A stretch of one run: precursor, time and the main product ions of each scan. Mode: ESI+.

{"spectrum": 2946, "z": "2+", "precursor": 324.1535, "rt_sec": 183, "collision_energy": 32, "mzs": [70.0652,72.0809,84.0445,88.0394,102.0550,112.0870,127.0867,130.0501,142.0863,148.0605,169.0973,187.1079,215.1028,241.1300,415.1948,416.1829,433.2041,434.2064], "intensities": [15,28,16,20,15,13,18,10,14,10,7,100,9,8,11,8,64,12]}

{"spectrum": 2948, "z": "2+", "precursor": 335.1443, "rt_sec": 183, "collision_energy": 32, "mzs": [70.0654,72.0809,112.0870,115.0866,187.1077,215.1040,239.1505,241.1312,259.0924,287.1335,335.1479,371.2043,403.2312,416.1772,532.2725,533.2780,647.3004,648.3029], "intensities": [17,15,14,15,56,11,19,15,9,9,63,8,8,15,50,11,100,27]}

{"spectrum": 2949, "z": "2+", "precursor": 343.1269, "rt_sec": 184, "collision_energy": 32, "mzs": [84.0446,184.0684,185.1035,205.0791,214.0846,214.5855,223.0899,255.6031,269.6005,270.1007,278.6057,325.1165,325.6134,334.1215,334.6198,343.1268,367.1290,409.1508], "intensities": [15,15,15,70,77,15,22,15,45,14,33,28,13,49,23,100,15,14]}

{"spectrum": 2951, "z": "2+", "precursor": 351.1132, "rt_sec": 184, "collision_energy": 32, "mzs": [72.0809,84.0445,102.0551,112.0872,130.0499,148.0608,185.1037,187.1081,263.5893,277.5867,278.0880,286.5921,290.1031,299.1074,299.6089,342.1081,351.1136,425.1225], "intensities": [12,43,87,15,20,12,20,12,51,62,16,20,16,100,31,14,30,45]}

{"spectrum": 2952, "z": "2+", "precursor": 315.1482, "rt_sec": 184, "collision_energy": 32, "mzs": [70.0653,72.0809,84.0445,88.0394,102.0551,112.0871,127.0869,130.0500,141.1025,142.0862,152.0708,157.1087,169.0974,187.1080,239.1500,286.1508,397.1832,415.1937], "intensities": [27,41,31,24,29,22,22,21,16,15,11,23,15,100,10,11,21,57]}

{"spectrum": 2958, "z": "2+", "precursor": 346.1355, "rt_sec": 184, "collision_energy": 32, "mzs": [70.0288,84.0446,88.0391,236.1369,258.5872,272.5864,278.1597,327.1297,328.1029,336.1318,336.6278,337.1119,346.1352,351.1659,393.1870,540.2317,669.2826,670.2834], "intensities": [27,30,22,47,17,29,32,18,42,67,28,31,100,30,39,20,91,22]}

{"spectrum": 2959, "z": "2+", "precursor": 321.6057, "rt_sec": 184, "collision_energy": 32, "mzs": [62.6740,70.0653,72.9231,77.0183,84.0439,86.0962,112.0887,113.0705,116.0708,119.4280,132.1017,215.9961,299.0911,304.1400,321.6083,527.2253], "intensities": [12,100,13,14,18,29,15,16,62,15,43,18,17,23,20,17]}

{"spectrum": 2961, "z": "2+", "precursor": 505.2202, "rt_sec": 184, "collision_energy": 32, "mzs": [72.0810,84.0444,84.0805,86.0964,88.0400,101.0715,102.0548,110.0717,129.1025,141.0656,159.0765,166.0605,187.0716,412.1805,457.1711,491.9914,534.2374,650.9138], "intensities": [33,48,33,32,20,20,43,93,35,83,100,15,86,20,17,25,18,16]}

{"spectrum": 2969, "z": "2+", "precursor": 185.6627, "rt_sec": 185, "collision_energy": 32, "mzs": [58.0655,84.0445,84.0809,85.0761,86.0965,97.0285,98.5942,102.0549,112.1122,113.1156,126.0553,129.1388,130.1232,144.0663,158.1179,168.1378,177.1495,313.2598], "intensities": [7,10,8,22,7,7,7,7,100,7,35,25,7,6,77,7,5,6]}

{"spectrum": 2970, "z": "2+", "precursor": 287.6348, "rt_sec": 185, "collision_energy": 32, "mzs": [70.0651,84.0440,86.0964,110.0715,110.0964,136.0759,152.5924,165.0545,175.1192,182.0814,195.1145,230.6351,231.1350,257.1266,257.6248,271.1778,304.1757,332.1730], "intensities": [35,15,14,48,18,100,48,29,30,25,25,62,15,68,15,16,13,24]}

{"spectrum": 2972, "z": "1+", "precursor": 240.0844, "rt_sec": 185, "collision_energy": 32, "mzs": [154.0496,181.9171,194.0789,194.1178,222.0737,222.1237,226.0472], "intensities": [4,4,49,3,100,4,6]}

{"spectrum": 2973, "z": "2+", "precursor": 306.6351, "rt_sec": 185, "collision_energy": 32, "mzs": [70.0653,72.0811,84.0445,102.0551,112.0870,130.0500,140.0817,148.0603,152.0709,170.0817,187.1078,241.0826,259.0923,294.1464,306.6341,318.1616,336.1683,397.1826], "intensities": [33,48,100,66,27,58,24,30,51,24,27,47,50,32,42,27,39,39]}

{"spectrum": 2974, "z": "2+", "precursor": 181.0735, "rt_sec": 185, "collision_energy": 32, "mzs": [84.9598,105.9350,119.0733,128.5524,135.0681,135.5697,149.9613,181.0706], "intensities": [6,3,4,6,100,14,4,4]}

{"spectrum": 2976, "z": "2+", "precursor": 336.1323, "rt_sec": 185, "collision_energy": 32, "mzs": [70.0652,84.0442,112.0875,187.1096,218.5986,239.1535,248.6098,262.6056,295.1210,295.6233,304.1260,313.1317,318.1226,327.1271,336.1335,533.2748,648.2957,649.2941], "intensities": [15,14,15,26,16,16,14,20,12,13,13,26,21,21,100,24,78,18]}

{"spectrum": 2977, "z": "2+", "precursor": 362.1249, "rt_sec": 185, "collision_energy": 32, "mzs": [70.0286,70.0652,84.0444,88.0395,110.0711,112.0880,242.0895,255.1204,270.1292,272.5842,284.0989,310.0992,314.1018,316.1375,328.0985,328.6053,337.1051,337.6078], "intensities": [19,14,31,14,49,16,15,21,24,17,18,18,22,100,56,16,60,16]}

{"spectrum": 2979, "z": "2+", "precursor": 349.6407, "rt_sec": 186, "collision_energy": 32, "mzs": [72.0805,74.0603,84.0445,88.0395,102.0552,110.0719,136.0391,140.0342,158.0456,221.1043,239.1125,249.1012,262.5938,298.1157,299.1035,319.1373,332.1096,368.1544], "intensities": [29,28,57,32,42,100,26,21,20,32,21,18,34,23,19,20,30,27]}

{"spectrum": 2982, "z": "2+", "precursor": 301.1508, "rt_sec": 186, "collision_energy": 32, "mzs": [55.2681,55.3337,70.0657,72.0811,84.0445,85.0282,102.0548,151.0867,154.9549,169.0984,187.1091,267.0167,276.3188,283.0493,283.1183,285.0303,303.0583,387.2021], "intensities": [8,7,8,8,25,8,33,29,6,7,30,13,7,100,13,32,46,13]}

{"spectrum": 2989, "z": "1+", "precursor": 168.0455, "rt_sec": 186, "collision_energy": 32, "mzs": [55.9348,71.9293,72.9372,89.9398,90.9479,102.9480,104.0472,104.9633,105.9350,107.9516,108.9592,123.9457,124.0511,125.0541,126.0550,143.0641,149.9612,151.0329], "intensities": [14,20,22,18,37,25,32,17,69,12,14,21,26,100,13,34,51,19]}

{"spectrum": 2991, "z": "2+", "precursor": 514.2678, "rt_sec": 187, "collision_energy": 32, "mzs": [102.0549,110.0715,112.0873,116.0706,143.0820,156.0770,161.0926,171.0773,287.1751,291.1841,355.7113,385.2206,389.1964,445.7379,446.2410,486.2690,505.7584,514.2674], "intensities": [3,19,3,7,4,8,4,3,2,3,2,3,8,30,10,4,4,100]}

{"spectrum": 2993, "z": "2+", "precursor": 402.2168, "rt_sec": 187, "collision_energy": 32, "mzs": [72.0809,84.0446,84.0809,101.0712,117.1024,129.1024,130.0501,147.0767,211.1080,217.0822,228.1343,234.1088,239.1503,240.1344,355.1615,402.2192,576.2996,704.3545], "intensities": [100,12,15,6,13,14,21,30,7,5,12,10,5,5,4,22,14,5]}

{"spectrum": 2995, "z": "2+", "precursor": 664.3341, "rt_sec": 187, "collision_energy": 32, "mzs": [110.0714,129.1024,130.0505,147.0767,216.1349,246.1442,532.7601,541.7654,542.2640,582.2953,582.7953,591.2999,591.7969,643.3058,655.3297,655.8223,664.3343,780.3674], "intensities": [11,17,4,7,3,3,3,8,3,9,5,13,5,4,6,5,100,3]}

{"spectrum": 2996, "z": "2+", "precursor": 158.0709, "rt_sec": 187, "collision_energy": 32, "mzs": [69.0700,80.9448,82.9332,86.0966,102.0549,112.1122,115.9699,116.9661,118.9547,119.0731,129.9855,130.1230,130.9557,130.9821,133.9420,135.0680,144.0014,144.9975], "intensities": [13,8,6,16,7,100,9,17,14,6,15,6,13,33,7,32,14,26]}

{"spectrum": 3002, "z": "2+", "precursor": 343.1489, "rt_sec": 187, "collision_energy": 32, "mzs": [59.1529,60.0447,70.0650,77.2937,84.0444,110.0712,116.0709,133.7867,156.0775,161.0911,287.1768,351.6968,402.2188,420.2260,470.7508,471.2566], "intensities": [14,93,38,16,23,100,75,17,35,17,18,23,40,49,71,24]}

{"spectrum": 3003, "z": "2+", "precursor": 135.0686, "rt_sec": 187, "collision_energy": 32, "mzs": [55.9346,72.9370,84.9598,87.1002,91.0543,91.9404,92.9482,104.9477,106.9638,107.0493,107.0857,112.5575,118.0658,119.0493,119.0706,120.9421,124.6414,135.0679], "intensities": [8,8,100,27,39,10,6,15,7,26,14,10,8,37,13,7,6,9]}

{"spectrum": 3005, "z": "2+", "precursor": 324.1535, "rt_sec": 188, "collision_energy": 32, "mzs": [70.0656,72.0808,84.0448,88.0389,102.0553,112.0873,127.0872,130.0504,142.0874,157.1075,187.1081,215.1049,241.1296,304.1595,415.1940,416.1787,433.2044,434.2066], "intensities": [12,28,11,20,12,12,16,12,16,8,100,8,8,8,10,10,71,11]}

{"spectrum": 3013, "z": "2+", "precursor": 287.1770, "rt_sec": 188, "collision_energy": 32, "mzs": [70.0653,72.0809,84.0446,86.0967,112.0874,170.0817,175.1196,187.1082,221.6297,222.1236,222.6569,225.6458,230.6350,231.1366,248.6493,278.1719,278.6707,287.1777], "intensities": [14,9,12,14,6,25,7,28,10,7,8,7,67,13,8,8,7,100]}

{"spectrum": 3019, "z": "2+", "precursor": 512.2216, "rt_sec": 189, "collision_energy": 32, "mzs": [72.0811,84.0447,102.0547,110.0716,112.0871,125.0725,143.0823,166.1152,173.0925,175.1189,183.0778,433.2101,474.7324,475.2299,480.7347,489.7379,490.2330,490.7328], "intensities": [5,5,5,13,9,6,6,5,10,18,5,5,34,9,5,100,55,15]}

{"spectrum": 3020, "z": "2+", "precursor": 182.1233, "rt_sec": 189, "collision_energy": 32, "mzs": [72.0807,85.0761,89.9400,90.9478,105.9349,117.9350,119.0493,123.0442,123.9454,136.0759,147.0443,149.9613,154.0717,155.0564,162.0914,165.0553,167.9718,208.0967], "intensities": [10,20,11,9,54,11,16,28,13,100,19,63,9,16,12,62,14,17]}

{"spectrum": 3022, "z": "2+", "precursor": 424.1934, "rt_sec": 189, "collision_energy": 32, "mzs": [72.0813,84.0447,84.0813,101.0709,102.0557,110.0722,124.0397,129.1026,141.0658,159.0767,187.0712,239.1508,240.1375,257.1607,262.1398,373.1765,546.3083,661.3156], "intensities": [35,40,29,13,36,21,15,77,57,100,60,14,29,16,26,21,13,32]}

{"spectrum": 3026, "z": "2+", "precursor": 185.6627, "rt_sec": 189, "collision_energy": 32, "mzs": [58.0655,84.0445,84.0810,85.0762,86.0962,98.5946,112.1122,113.1156,126.0551,129.1389,130.1233,138.0552,144.0646,144.9982,158.1179,159.1217,177.1492,313.2549], "intensities": [6,12,7,18,8,6,100,5,43,25,6,7,7,4,71,6,4,5]}

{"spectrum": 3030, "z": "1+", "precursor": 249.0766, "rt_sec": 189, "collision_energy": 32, "mzs": [213.0559,231.0663,249.0766], "intensities": [1,5,100]}

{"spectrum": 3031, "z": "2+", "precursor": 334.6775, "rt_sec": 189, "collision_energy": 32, "mzs": [70.0652,83.0605,86.0967,93.0452,110.0716,111.0755,155.0932,175.1196,260.6164,278.1355,278.6367,288.2037,290.1460,317.1598,334.6775,403.2281,418.2042,531.2900], "intensities": [5,4,5,3,100,4,5,8,6,34,7,6,4,7,62,5,9,13]}

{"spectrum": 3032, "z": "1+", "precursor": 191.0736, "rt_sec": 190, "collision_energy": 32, "mzs": [71.0493,78.9847,96.9953,108.9952,111.0112,116.9634,119.0166,123.0108,131.0162,133.0319,137.0269,144.9586,149.0268,159.0478,161.0634,162.9686,173.0633,177.9570], "intensities": [100,21,86,27,59,18,14,12,76,58,47,33,52,52,14,32,11,14]}

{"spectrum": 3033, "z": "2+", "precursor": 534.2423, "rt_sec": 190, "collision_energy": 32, "mzs": [84.0446,84.0810,101.0709,110.0717,129.1025,195.0792,218.1503,221.1046,241.0827,249.0996,258.1085,369.1437,525.2382,525.7383,526.2308,534.2426,635.2446,850.3269], "intensities": [27,24,13,32,40,4,7,4,10,4,5,7,5,8,4,100,5,5]}

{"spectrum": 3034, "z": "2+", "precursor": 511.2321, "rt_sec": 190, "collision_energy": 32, "mzs": [84.0446,84.0810,86.0966,106.0501,110.0716,125.0707,129.1024,142.1102,173.0923,175.1191,432.7130,474.2314,474.7329,489.2368,489.7379,500.2196,500.4621,511.2366], "intensities": [6,10,16,5,28,6,10,8,9,11,5,35,11,100,37,5,6,5]}

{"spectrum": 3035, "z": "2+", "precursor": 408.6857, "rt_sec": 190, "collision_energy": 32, "mzs": [84.0446,84.0808,86.0965,101.0714,110.0717,129.1024,130.0498,136.0758,147.0764,195.0874,212.1293,230.1397,258.1335,276.1441,277.1501,378.1801,386.6901,387.1939], "intensities": [23,17,21,11,41,12,22,53,36,13,11,28,68,100,11,12,58,17]}

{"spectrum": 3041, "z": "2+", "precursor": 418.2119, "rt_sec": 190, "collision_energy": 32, "mzs": [60.0450,72.0807,73.3460,84.0811,110.0714,163.0718,175.1200,278.5180,394.9372,400.1963,708.4060,788.9357], "intensities": [58,35,24,60,100,96,72,24,23,31,25,24]}

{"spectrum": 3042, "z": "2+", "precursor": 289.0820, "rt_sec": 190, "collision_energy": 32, "mzs": [70.0651,84.0445,91.0543,110.0712,111.0550,112.0875,119.0493,136.0760,155.0450,156.0769,180.5459,216.0674,252.0560,260.5703,280.0752,280.5702,289.0810,405.1112], "intensities": [16,12,10,24,8,10,10,56,19,17,12,27,23,19,38,29,100,11]}

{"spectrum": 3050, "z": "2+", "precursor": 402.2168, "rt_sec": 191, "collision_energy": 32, "mzs": [72.0812,84.0454,84.0811,110.0717,129.1031,130.0496,147.0777,228.1350,248.1199,402.2164,655.6826], "intensities": [100,22,26,26,34,24,26,20,17,36,21]}

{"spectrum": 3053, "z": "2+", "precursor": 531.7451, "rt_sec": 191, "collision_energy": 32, "mzs": [84.0446,112.0871,115.0867,116.0709,126.0552,129.0660,147.0767,153.0662,158.0927,166.1138,171.0767,175.1191,230.6354,331.2202,443.2368,522.7407,531.7451,572.2793], "intensities": [2,4,2,2,2,2,2,2,2,4,3,8,3,2,2,3,100,2]}

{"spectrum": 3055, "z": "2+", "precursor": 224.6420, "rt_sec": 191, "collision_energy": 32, "mzs": [60.0447,129.1025,207.0326,208.0329,209.0305,210.0121,227.0415,228.0224,229.0063], "intensities": [4,6,10,15,9,6,100,14,12]}

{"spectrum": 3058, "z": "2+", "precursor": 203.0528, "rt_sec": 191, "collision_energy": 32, "mzs": [84.0810,112.1122,129.1389,170.9901,185.0063,189.0005,203.0529], "intensities": [5,55,100,4,4,11,13]}

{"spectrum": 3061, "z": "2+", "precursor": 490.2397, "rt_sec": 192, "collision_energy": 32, "mzs": [70.0653,72.0809,84.0446,84.0810,110.0715,116.0719,129.1025,178.1340,223.1560,228.1334,251.1518,386.2153,441.7165,481.7220,490.2398,729.3267,730.3271,842.4158], "intensities": [6,10,5,5,96,6,8,11,25,5,22,5,6,5,100,21,6,8]}

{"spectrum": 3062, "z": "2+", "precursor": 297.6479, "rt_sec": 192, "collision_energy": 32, "mzs": [73.0469,74.7592,91.0571,120.0803,225.0419,265.0208,266.0193,266.9955,281.0512,282.0515,283.0304,284.0305,300.0622], "intensities": [12,3,5,7,8,26,6,14,82,24,50,14,100]}

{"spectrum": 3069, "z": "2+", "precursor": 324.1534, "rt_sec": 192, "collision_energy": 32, "mzs": [70.0652,72.0809,84.0445,88.0395,102.0551,112.0873,127.0864,130.0502,142.0868,148.0610,157.1088,187.1079,215.1037,259.0919,415.1919,416.1794,433.2047,434.2099], "intensities": [14,26,16,21,15,10,17,9,13,11,7,100,9,8,13,7,69,11]}

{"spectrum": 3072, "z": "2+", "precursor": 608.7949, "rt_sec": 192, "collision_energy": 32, "mzs": [84.0447,84.0809,102.0551,129.1024,130.0503,140.0703,147.0765,186.1234,213.0871,217.0814,234.1090,240.1363,419.2244,599.7932,600.2843,608.7953,618.3218,670.3025], "intensities": [7,15,12,38,9,3,10,7,3,3,10,6,5,3,4,100,4,3]}

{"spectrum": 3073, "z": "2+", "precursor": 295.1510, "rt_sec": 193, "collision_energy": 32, "mzs": [84.0446,86.0965,101.0715,102.0557,129.0672,130.0501,145.0624,147.0768,171.1140,184.0720,202.0841,228.1357,241.0809,269.1212,277.1519,295.1477,310.1024,315.1665], "intensities": [100,75,18,20,9,49,10,40,21,9,11,14,22,14,21,11,9,9]}

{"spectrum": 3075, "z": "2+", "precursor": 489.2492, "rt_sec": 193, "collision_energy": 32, "mzs": [72.0809,84.0446,84.0809,101.0712,106.0500,117.1024,129.1025,175.0716,187.1078,193.0822,211.1081,216.0979,228.1346,471.2451,480.7390,489.2482,570.3242,750.3644], "intensities": [100,18,19,15,27,24,18,15,7,35,14,13,27,11,9,23,7,17]}

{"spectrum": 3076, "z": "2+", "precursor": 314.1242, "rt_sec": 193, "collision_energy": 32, "mzs": [74.0607,84.0447,86.0966,101.0709,102.0550,110.0714,170.5495,212.0866,218.0882,227.0925,227.5869,241.0907,250.0959,291.6141,292.1147,300.0623,305.6108,306.1149], "intensities": [9,28,9,12,9,22,10,14,11,81,28,30,11,100,24,52,47,9]}

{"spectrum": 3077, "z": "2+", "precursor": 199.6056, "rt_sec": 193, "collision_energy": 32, "mzs": [74.0964,84.0445,86.0603,100.0762,110.0718,130.0507,144.9985,152.0721,154.1228,156.0777,168.0899,168.9749,171.0881,183.9121,184.9700,191.0928,250.1216,269.1634], "intensities": [47,74,29,16,42,16,18,17,50,100,26,31,83,45,89,66,17,18]}

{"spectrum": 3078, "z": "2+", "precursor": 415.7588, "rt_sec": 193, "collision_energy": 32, "mzs": [84.0439,84.0809,86.0963,101.1072,110.0718,129.1024,130.1050,147.0765,186.1241,197.1642,234.1088,257.1620,407.2434,415.7590,419.2260,490.2639,589.3287,702.4210], "intensities": [8,75,8,7,5,100,5,8,18,8,8,6,7,52,5,10,10,7]}

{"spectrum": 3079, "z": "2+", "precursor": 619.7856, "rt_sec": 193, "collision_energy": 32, "mzs": [102.0554,129.1023,130.0503,140.0705,147.0764,234.1102,240.1353,256.0914,342.1336,407.2040,441.2095,535.2922,569.2615,610.7836,611.2725,619.7857,640.3022,768.4035], "intensities": [8,11,6,3,3,2,3,4,2,3,2,2,3,3,5,100,6,3]}

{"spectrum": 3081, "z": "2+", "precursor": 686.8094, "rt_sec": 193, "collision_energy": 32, "mzs": [129.1031,186.1262,195.0766,211.1795,264.0968,265.0855,400.9287,445.2405,581.2714,629.7847,642.2982,677.7997,678.3150,686.8019,703.3262,835.5033], "intensities": [33,15,16,9,11,10,10,31,11,23,17,13,19,100,15,10]}

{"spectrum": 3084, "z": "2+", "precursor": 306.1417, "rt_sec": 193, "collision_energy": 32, "mzs": [56.0498,70.0653,74.0601,84.0445,86.0965,87.0554,102.0551,112.0877,133.0610,203.1030,335.6855,344.1985,351.6985,391.2014,400.2074,400.7076,408.7203,409.2206], "intensities": [52,22,93,100,31,11,22,14,12,12,27,26,14,10,48,14,51,16]}

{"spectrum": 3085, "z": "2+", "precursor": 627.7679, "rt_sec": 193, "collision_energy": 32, "mzs": [110.0719,129.1030,152.0843,276.1340,605.7616,619.2540,627.7730], "intensities": [11,7,6,9,11,7,100]}

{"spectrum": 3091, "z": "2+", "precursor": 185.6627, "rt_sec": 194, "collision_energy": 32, "mzs": [84.0444,84.0811,85.0761,86.0967,98.5946,112.1123,126.0552,129.1390,130.1233,138.0559,140.0710,144.0652,144.9981,158.1178,167.0819,168.0645,170.9973,171.9973], "intensities": [32,8,19,6,7,100,97,26,6,12,7,15,8,72,6,8,5,5]}

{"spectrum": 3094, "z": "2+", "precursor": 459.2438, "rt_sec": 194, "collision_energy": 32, "mzs": [70.0653,74.0602,84.0448,86.0962,102.0546,203.1035,231.0991,271.1632,279.6768,335.6858,336.6698,344.1978,402.2232,402.7268,414.7361,450.7306,451.2326,459.2444], "intensities": [4,12,5,4,4,8,3,4,4,7,4,8,11,4,5,41,17,100]}

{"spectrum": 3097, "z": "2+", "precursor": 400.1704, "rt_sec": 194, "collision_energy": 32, "mzs": [70.0653,72.0811,84.0444,86.0962,87.0556,88.0392,98.0239,112.0875,113.0704,115.0862,116.0709,140.0346,141.0644,348.1428,364.2137,391.2010,391.7007,501.2437], "intensities": [100,13,15,10,12,18,10,12,9,9,53,13,10,13,10,20,12,10]}

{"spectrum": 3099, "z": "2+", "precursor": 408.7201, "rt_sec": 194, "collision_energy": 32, "mzs": [70.0653,84.0446,86.0965,102.0552,112.0871,133.0609,258.1331,271.1638,276.1443,286.1505,335.6843,344.2037,351.6988,364.2166,391.6975,400.2070,400.7090,408.7203], "intensities": [7,15,11,9,6,6,7,6,9,6,6,6,14,8,7,56,15,100]}

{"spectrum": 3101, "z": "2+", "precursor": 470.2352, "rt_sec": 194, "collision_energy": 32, "mzs": [70.0652,110.0711,155.0427,253.0828,355.1913,382.1245,402.2254,404.2058,412.7234,413.2153,440.2178,448.2146,449.2292,453.2066,461.2350,461.7220,462.2224,470.2361], "intensities": [2,4,3,2,3,4,5,3,4,4,2,5,2,3,5,13,5,100]}

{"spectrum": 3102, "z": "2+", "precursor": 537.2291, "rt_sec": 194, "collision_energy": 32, "mzs": [84.0445,101.0710,157.0971,163.0712,185.0922,242.1161,260.1243,347.1552,398.6636,407.6721,428.1783,519.7122,528.2272,528.7181,556.2361,796.3301,797.3071,814.3375], "intensities": [12,15,38,11,47,12,100,19,11,11,24,11,14,13,13,12,14,16]}

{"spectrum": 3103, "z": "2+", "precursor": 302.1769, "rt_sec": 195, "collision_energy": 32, "mzs": [84.0447,84.0809,86.0965,129.1024,132.1025,184.1093,212.1010,236.6273,262.1484,270.1674,270.6631,271.1535,293.1721,293.6717,341.1838,437.2123,455.2256,456.2122], "intensities": [18,15,100,48,15,7,6,7,8,8,10,6,52,16,11,9,17,19]}

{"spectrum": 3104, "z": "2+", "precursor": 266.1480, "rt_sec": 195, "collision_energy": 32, "mzs": [120.0811,249.1237], "intensities": [100,4]}

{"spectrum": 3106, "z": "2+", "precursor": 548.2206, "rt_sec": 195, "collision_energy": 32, "mzs": [84.0445,101.0712,157.0976,185.0927,260.1248,369.1374,381.1498,428.1754,539.2145,539.7072,540.2050,548.2189,651.2374,668.2661,783.2863,911.3441,998.3796,999.3817], "intensities": [4,6,15,11,6,4,9,4,4,8,9,100,5,14,7,8,17,5]}

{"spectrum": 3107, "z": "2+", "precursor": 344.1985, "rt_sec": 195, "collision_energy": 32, "mzs": [70.0655,72.0805,84.0444,84.0812,86.0961,112.0861,133.0601,221.6296,230.6352,271.1696,279.6798,287.1780,299.6936,308.1088,327.1722,335.6846,336.1877,344.1988], "intensities": [8,7,13,7,12,8,5,13,10,6,6,24,12,7,6,81,17,100]}

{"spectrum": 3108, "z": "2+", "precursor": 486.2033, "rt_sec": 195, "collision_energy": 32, "mzs": [70.0652,84.0444,84.0805,86.0964,110.0712,112.0866,129.1020,319.1198,320.6148,341.6272,350.1390,420.1656,442.1899,455.1646,455.6790,463.6877,464.1913,464.6896], "intensities": [21,14,14,25,48,14,11,11,9,10,14,14,27,9,13,14,100,30]}

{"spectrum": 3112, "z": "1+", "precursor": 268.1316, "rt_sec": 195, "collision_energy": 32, "mzs": [120.0812,121.0845,250.1268], "intensities": [69,100,7]}

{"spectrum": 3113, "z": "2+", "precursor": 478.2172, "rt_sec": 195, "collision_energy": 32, "mzs": [70.0653,84.0440,84.0808,86.0964,101.0707,110.0713,129.1024,187.1432,203.8824,303.8058,315.8092,331.7955,373.8125,385.8127,456.1989,478.2186,495.8914,560.2543], "intensities": [69,18,25,20,25,63,29,100,35,17,15,16,50,20,59,89,18,25]}

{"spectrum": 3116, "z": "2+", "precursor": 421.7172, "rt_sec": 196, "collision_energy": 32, "mzs": [60.0448,84.0445,84.0806,101.0708,106.0499,110.0716,120.0814,129.1026,181.1089,253.0931,357.6680,358.1708,412.7064,421.7176,462.2456,577.2656,590.3448,705.3622], "intensities": [17,8,16,6,20,100,19,19,6,15,20,7,7,80,5,7,8,7]}

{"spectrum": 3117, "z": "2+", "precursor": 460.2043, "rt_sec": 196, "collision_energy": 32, "mzs": [72.0810,74.0605,84.0444,84.0810,102.0552,129.1022,130.0508,203.1039,240.1362,259.0942,262.1396,355.1629,373.1701,402.2258,402.7215,450.7313,451.2299,451.7233], "intensities": [23,35,53,22,53,50,21,16,19,23,23,26,20,17,23,31,100,26]}

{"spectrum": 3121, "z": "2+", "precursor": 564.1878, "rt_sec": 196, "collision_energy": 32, "mzs": [81.7281,88.8334,110.0709,112.7601,117.1130,129.1036,138.7498,428.1709,542.2358,555.1871], "intensities": [65,73,82,70,69,81,82,100,75,77]}

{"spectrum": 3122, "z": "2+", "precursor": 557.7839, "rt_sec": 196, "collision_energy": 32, "mzs": [77.4776,91.0835,110.0718,216.6448,489.2489,557.7830,686.8116], "intensities": [20,18,73,26,35,100,24]}

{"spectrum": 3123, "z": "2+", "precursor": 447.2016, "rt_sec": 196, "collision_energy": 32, "mzs": [70.0653,84.0445,84.0807,86.0963,101.0707,105.0658,110.0715,129.1028,130.0494,136.0774,143.1201,187.1448,249.5960,261.1526,372.0472,447.2014,524.5548,525.2277], "intensities": [65,36,73,27,18,31,100,42,15,21,16,79,15,15,17,75,20,16]}

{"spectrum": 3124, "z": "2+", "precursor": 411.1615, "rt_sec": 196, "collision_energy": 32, "mzs": [60.0447,74.0476,84.0444,84.0809,101.0714,102.0554,105.0666,110.0716,129.1022,136.0763,157.0850,183.0772,185.0809,276.1569,389.1657,411.1570,508.1787,508.6808], "intensities": [79,38,99,82,51,43,69,97,70,100,50,38,39,39,36,34,98,48]}

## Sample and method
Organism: Homo sapiens
MS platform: Thermo Q Exactive HF-X Orbitrap
Preparation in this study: Seminal plasma (50 µL) extracted with methanol containing tryptophan-d5, dried, reconstituted in water-methanol; reversed-phase UPLC HSS T3 C18, Q Exactive HF-X Orbitrap.
Material: seminal plasma
Clinical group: low semen quality
Birth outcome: Live birth
This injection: seminal quality: LSQ
Title: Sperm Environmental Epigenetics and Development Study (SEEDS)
